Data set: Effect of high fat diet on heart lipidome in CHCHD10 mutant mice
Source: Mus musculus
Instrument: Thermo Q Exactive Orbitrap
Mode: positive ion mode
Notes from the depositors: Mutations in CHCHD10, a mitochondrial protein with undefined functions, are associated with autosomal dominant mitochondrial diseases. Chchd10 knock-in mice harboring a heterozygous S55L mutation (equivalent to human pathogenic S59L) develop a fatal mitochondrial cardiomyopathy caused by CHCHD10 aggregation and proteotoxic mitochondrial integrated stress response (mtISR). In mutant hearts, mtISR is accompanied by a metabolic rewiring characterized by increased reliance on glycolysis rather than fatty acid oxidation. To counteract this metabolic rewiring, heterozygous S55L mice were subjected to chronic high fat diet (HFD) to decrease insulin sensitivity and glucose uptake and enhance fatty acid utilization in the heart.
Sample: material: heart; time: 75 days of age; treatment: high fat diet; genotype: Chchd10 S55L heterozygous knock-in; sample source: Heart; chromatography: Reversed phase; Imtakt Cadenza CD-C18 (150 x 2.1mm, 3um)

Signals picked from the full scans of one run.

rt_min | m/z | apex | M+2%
3.63 | 388.305 | 5.9e6 | 3
3.69 | 288.253 | 1.4e6 | 2
3.75 | 387.193 | 2.1e6 | 3
3.75 | 432.251 | 1.1e6 | 4
3.75 | 425.149 | 6.8e5 | 7
3.75 | 409.175 | 2.6e5 | -
3.77 | 488.314 | 2.7e5 | 7
3.91 | 370.295 | 2.2e6 | 3
4.10 | 414.321 | 5.8e6 | 4
4.14 | 392.254 | 7.8e5 | 3
4.14 | 493.375 | 6.1e5 | 5
4.16 | 396.310 | 1.1e6 | 3
4.26 | 583.255 | 2.0e6 | 7
4.31 | 570.282 | 1.6e6 | 6
4.31 | 478.321 | 1.5e6 | 6
4.37 | 370.295 | 7.9e5 | -
4.41 | 542.324 | 5.7e5 | 6
4.43 | 440.336 | 5.1e6 | 4
4.43 | 464.337 | 3.0e5 | -
4.43 | 432.191 | 2.5e5 | -
4.45 | 361.273 | 5.6e6 | 4
4.45 | 621.303 | 4.0e6 | 8
4.45 | 643.285 | 2.0e6 | 7
4.45 | 603.292 | 1.6e6 | 7
4.45 | 638.329 | 8.1e5 | 8
4.45 | 665.266 | 5.3e5 | 7
4.45 | 659.254 | 4.8e5 | 11
4.47 | 280.263 | 8.8e5 | 2
4.47 | 298.274 | 5.4e5 | -
4.49 | 437.373 | 4.4e5 | 6
4.51 | 546.282 | 3.5e5 | 8
4.57 | 337.273 | 7.9e5 | 3
4.57 | 597.303 | 4.3e5 | 7
4.57 | 619.285 | 2.6e5 | -
4.69 | 468.308 | 4.3e5 | 6
4.75 | 288.253 | 2.6e6 | 2
4.75 | 518.324 | 1.6e6 | 6
4.75 | 310.235 | 8.0e5 | -
4.78 | 396.311 | 8.4e5 | 3
4.96 | 337.273 | 1.3e6 | -
4.96 | 509.287 | 4.7e5 | -
4.96 | 531.269 | 3.6e5 | -
4.96 | 610.183 | 2.6e5 | -
5.00 | 468.308 | 2.5e6 | 5
5.00 | 494.323 | 1.5e6 | 9
5.00 | 550.329 | 4.6e5 | -
5.02 | 606.294 | 4.2e6 | 9
5.02 | 363.289 | 8.3e5 | -
5.02 | 652.292 | 3.9e5 | -
5.02 | 645.301 | 3.6e5 | -
5.02 | 1135.669 | 3.3e5 | -
5.02 | 710.279 | 3.2e5 | -
5.02 | 675.299 | 2.9e5 | -
5.02 | 658.308 | 2.5e5 | -
5.04 | 422.325 | 1.3e6 | -
5.04 | 623.318 | 5.8e5 | -
5.04 | 536.164 | 3.2e5 | -
5.04 | 605.308 | 2.5e5 | -
5.14 | 572.297 | 7.3e5 | -
5.16 | 756.545 | 3.2e5 | -
5.18 | 332.330 | 8.1e5 | -
5.18 | 655.315 | 3.4e5 | -
5.20 | 712.520 | 7.6e5 | -
5.20 | 491.276 | 4.1e5 | -
5.20 | 340.320 | 3.3e5 | -
5.20 | 279.231 | 3.2e5 | -
5.22 | 590.320 | 5.3e6 | 7
5.22 | 606.294 | 2.8e6 | -
5.22 | 509.286 | 5.6e5 | -
5.22 | 675.407 | 3.8e5 | -
5.22 | 1115.601 | 3.3e5 | -
5.24 | 548.273 | 5.8e6 | 7
5.24 | 1087.670 | 4.0e6 | 16
5.24 | 385.273 | 2.6e6 | -
5.24 | 1111.670 | 2.1e6 | -
5.24 | 1069.622 | 1.7e6 | 25
5.24 | 1091.604 | 1.4e6 | -
5.24 | 1051.576 | 1.4e6 | -
5.24 | 564.248 | 1.1e6 | -
5.24 | 1109.651 | 1.1e6 | -
5.24 | 1133.650 | 5.3e5 | -
5.24 | 628.290 | 4.6e5 | -
5.26 | 596.333 | 1.5e6 | -
5.26 | 570.256 | 9.5e5 | -
5.26 | 1073.558 | 5.2e5 | -
5.26 | 267.171 | 4.9e5 | -
5.26 | 634.307 | 3.7e5 | -
5.26 | 651.298 | 3.6e5 | -
5.26 | 580.212 | 3.4e5 | -
5.28 | 668.493 | 8.5e5 | -
5.28 | 1113.586 | 2.9e5 | -
5.28 | 608.295 | 2.5e5 | -
5.30 | 516.306 | 4.2e5 | -
5.30 | 486.378 | 2.7e5 | -
5.31 | 624.466 | 5.4e5 | -
5.31 | 643.272 | 3.7e5 | -
5.33 | 327.231 | 3.7e5 | -
5.33 | 318.300 | 3.7e5 | -
5.35 | 801.986 | 7.1e5 | -
5.35 | 539.313 | 5.9e5 | -
